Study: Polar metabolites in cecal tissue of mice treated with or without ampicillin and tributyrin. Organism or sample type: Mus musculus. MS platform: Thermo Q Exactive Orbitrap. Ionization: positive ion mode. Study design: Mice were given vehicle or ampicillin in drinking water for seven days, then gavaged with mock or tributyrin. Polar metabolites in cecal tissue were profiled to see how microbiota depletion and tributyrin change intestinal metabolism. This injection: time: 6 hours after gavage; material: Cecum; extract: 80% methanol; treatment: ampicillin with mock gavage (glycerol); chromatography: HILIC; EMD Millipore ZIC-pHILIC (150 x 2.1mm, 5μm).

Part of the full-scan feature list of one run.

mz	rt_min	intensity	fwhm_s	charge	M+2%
699.720	9.04	9.6e4	19	-	-
699.553	9.04	7.5e4	19	-	-
216.098	9.06	7.8e5	13	-	-
100.076	9.06	5.6e5	17	-	-
214.091	9.06	5.0e5	51	-	-
207.113	9.06	3.8e5	8	-	-
148.097	9.06	2.5e5	17	-	-
144.048	9.06	2.2e5	97	-	-
115.123	9.06	1.8e5	32	-	-
286.140	9.06	1.2e5	11	-	-
839.462	9.07	3.2e5	13	1	-
839.663	9.07	2.8e5	13	1	-
839.262	9.07	2.5e5	13	1	-
839.863	9.07	1.9e5	13	-	-
458.196	9.07	1.3e5	19	1	-
840.063	9.07	1.2e5	13	-	-
512.322	9.07	1.0e5	13	1	-
839.061	9.07	9.9e4	13	-	-
507.114	9.07	7.5e4	17	1	-
661.404	9.07	7.2e4	17	1	-
72.971	9.09	7.8e5	6	-	-
103.054	9.09	3.4e5	17	-	-
245.149	9.09	3.1e5	23	-	-
234.077	9.09	3.0e5	51	-	-
498.260	9.10	1.4e5	21	1	6
550.213	9.10	7.3e4	11	1	-
102.091	9.12	4.9e5	29	-	-
149.060	9.12	3.3e5	13	-	-
118.128	9.12	2.9e5	11	-	-
131.049	9.12	2.5e5	11	-	-
217.155	9.12	1.9e5	10	-	-
604.327	9.13	1.0e5	38	1	-
60.081	9.16	5.1e5	13	-	-
168.094	9.16	2.3e5	15	-	-
587.159	9.16	5.4e5	23	1	6
603.133	9.16	2.2e5	21	1	11
118.122	9.19	6.9e5	17	-	-
59.068	9.19	1.9e5	8	-	-
572.234	9.19	1.9e5	17	1	6
512.170	9.23	9.1e4	25	1	-
207.131	9.25	4.7e5	15	-	-
118.044	9.25	3.3e5	17	-	-
56.050	9.25	2.1e5	108	-	-
263.197	9.28	7.0e5	13	-	-
288.192	9.28	3.5e5	8	-	-
610.360	9.29	3.2e5	13	1	7
60.081	9.31	5.9e5	9	-	-
147.115	9.31	4.3e5	13	-	-
118.128	9.31	3.1e5	15	-	-
204.218	9.31	2.2e5	9	-	-
351.176	9.35	2.3e5	15	-	-
565.177	9.35	7.7e5	26	1	6
144.048	9.38	2.9e5	6	-	-
538.250	9.38	2.0e5	13	1	6
104.107	9.41	6.8e5	7	-	-
128.070	9.41	2.2e5	26	-	-
191.111	9.41	2.0e5	11	-	-
839.663	9.41	2.6e5	22	-	-
138.116	9.44	7.6e5	13	-	-
370.233	9.44	3.6e5	19	-	-
245.149	9.44	2.8e5	102	-	-
135.101	9.44	2.7e5	87	-	-
194.129	9.44	2.7e5	19	-	-
91.095	9.44	8.0e4	17	-	-
839.462	9.45	2.9e5	20	-	-
839.261	9.45	2.4e5	19	1	-
839.863	9.45	1.8e5	20	-	-
839.061	9.45	1.0e5	17	-	-
602.311	9.45	9.9e4	24	1	-
610.266	9.45	9.7e4	19	1	-
699.886	9.45	9.7e4	22	-	-
520.274	9.45	9.6e4	15	1	-
740.240	9.45	8.2e4	13	1	-
133.099	9.47	6.6e5	13	-	-
186.112	9.47	6.2e5	17	-	-
79.021	9.47	4.4e5	312	-	-
84.081	9.47	3.7e5	26	-	-
91.107	9.47	1.7e5	7	-	-
75.031	9.47	1.3e5	7	-	-
87.093	9.47	1.3e5	13	-	-
727.350	9.48	7.7e5	11	1	13
858.445	9.48	2.7e5	11	1	17
647.394	9.48	2.2e5	11	1	9
852.391	9.48	1.1e5	19	1	-
770.250	9.48	8.8e4	13	1	-
568.189	9.48	8.8e4	37	-	-
629.383	9.48	8.7e4	11	1	-
157.170	9.50	2.3e5	55	-	-
176.092	9.50	9.7e4	15	-	-
55.054	9.50	7.1e4	11	-	-
498.289	9.51	3.6e5	20	-	-
163.133	9.53	2.9e5	93	-	-
175.071	9.53	1.8e5	15	-	-
212.139	9.53	1.3e5	15	-	-
217.155	9.53	9.5e4	9	-	-
172.097	9.53	7.2e4	13	-	-
462.267	9.54	3.9e5	19	1	5
480.278	9.54	3.8e5	20	1	-
468.249	9.54	2.3e5	22	1	-
72.081	9.56	2.2e5	20	-	-
311.127	9.56	1.6e5	15	-	-
114.055	9.56	1.5e5	15	-	-
200.092	9.56	1.3e5	19	-	-
158.081	9.56	1.2e5	15	-	-
218.139	9.56	1.0e5	7	-	-
181.064	9.56	1.0e5	9	-	-
226.180	9.56	9.4e4	22	-	-
150.076	9.56	7.7e4	13	-	-
533.326	9.57	3.6e5	19	1	-
615.180	9.57	1.3e5	43	1	15
499.292	9.57	1.0e5	19	-	-
596.256	9.57	7.7e4	19	1	-
516.299	9.57	7.2e4	20	-	-
94.065	9.59	5.4e5	15	-	-
395.202	9.59	1.8e5	21	1	-
296.089	9.59	1.3e5	28	-	-
191.164	9.59	1.2e5	87	-	-
84.056	9.59	9.9e4	17	-	-
123.093	9.59	8.7e4	11	-	-
227.139	9.59	8.3e4	15	-	-
203.103	9.59	7.2e4	13	-	-
482.235	9.60	1.5e5	19	1	-
864.336	9.60	8.5e4	15	1	24
239.139	9.63	8.1e5	93	1	-
286.140	9.63	6.9e5	17	1	-
288.228	9.63	4.7e5	17	1	-
372.151	9.63	4.6e5	17	-	-
172.133	9.63	4.1e5	104	-	-
145.119	9.63	3.9e5	15	-	-
270.085	9.63	2.5e5	19	-	-
133.072	9.63	2.4e5	15	-	-
322.106	9.63	2.4e5	24	-	-
415.171	9.63	1.6e5	15	-	-
182.081	9.63	1.3e5	19	-	-
383.148	9.63	1.2e5	17	-	-
147.065	9.63	1.1e5	17	-	-
256.165	9.63	1.1e5	19	-	-
155.107	9.63	7.9e4	13	-	-
103.131	9.63	7.8e4	15	-	-
315.158	9.63	7.2e4	9	-	-
515.355	9.63	1.9e5	20	1	4
480.176	9.63	1.4e5	21	1	-
138.043	9.66	6.6e5	19	-	-
165.076	9.66	4.5e5	19	-	-
143.154	9.66	4.4e5	55	-	-
182.102	9.66	3.5e5	21	-	-
298.097	9.66	1.6e5	95	-	-
182.056	9.66	1.5e5	17	-	-
178.072	9.66	1.5e5	15	-	-
244.191	9.66	1.3e5	79	-	-
192.050	9.66	1.1e5	26	-	-
103.039	9.66	9.4e4	15	-	-
168.096	9.66	8.8e4	17	-	-
293.113	9.66	7.9e4	15	-	-
143.118	9.66	7.5e4	21	-	-
146.081	9.69	3.8e5	24	-	-
178.123	9.69	1.2e5	39	-	-
124.039	9.69	1.0e5	7	-	-
171.149	9.69	1.0e5	83	-	-
309.042	9.69	8.0e4	11	-	-
230.102	9.69	7.8e4	15	-	-
523.215	9.69	7.3e4	13	1	-
142.086	9.72	1.5e5	26	-	-
119.070	9.72	7.6e4	13	-	-
575.125	9.72	4.8e5	19	1	10
442.164	9.72	2.4e5	26	1	-
500.249	9.72	1.1e5	21	1	-
536.185	9.72	7.0e4	13	-	-
291.070	9.75	6.5e5	24	1	-
400.182	9.75	4.4e5	19	-	-
227.102	9.75	2.1e5	41	-	-
263.124	9.75	1.6e5	22	-	-
296.116	9.75	1.2e5	9	-	-
143.082	9.75	9.3e4	21	-	-
278.106	9.75	7.5e4	13	-	-
72.972	9.78	5.9e5	11	-	-
115.123	9.78	4.3e5	43	-	-
199.063	9.78	3.2e5	21	-	-
171.076	9.78	2.9e5	24	-	-
255.134	9.78	2.9e5	17	-	-
87.093	9.78	2.1e5	9	-	-
237.123	9.78	1.8e5	13	-	-
100.050	9.78	1.7e5	21	-	-
305.124	9.78	1.2e5	17	-	-
132.150	9.78	1.1e5	11	-	-
60.081	9.78	1.1e5	11	-	-
196.108	9.78	7.6e4	19	-	-
55.054	9.78	7.5e4	9	-	-
102.066	9.78	7.1e4	9	-	-
114.091	9.81	4.3e5	36	-	-
174.123	9.81	3.6e5	15	-	-
209.092	9.81	3.3e5	13	-	-
126.066	9.81	3.2e5	15	-	-
156.065	9.81	1.7e5	40	-	-
238.074	9.81	1.3e5	17	-	-
371.237	9.81	1.1e5	13	-	-
343.189	9.81	1.0e5	15	-	-
332.096	9.81	9.2e4	11	-	-
57.057	9.81	8.3e4	8	-	-
252.109	9.81	7.3e4	45	-	-
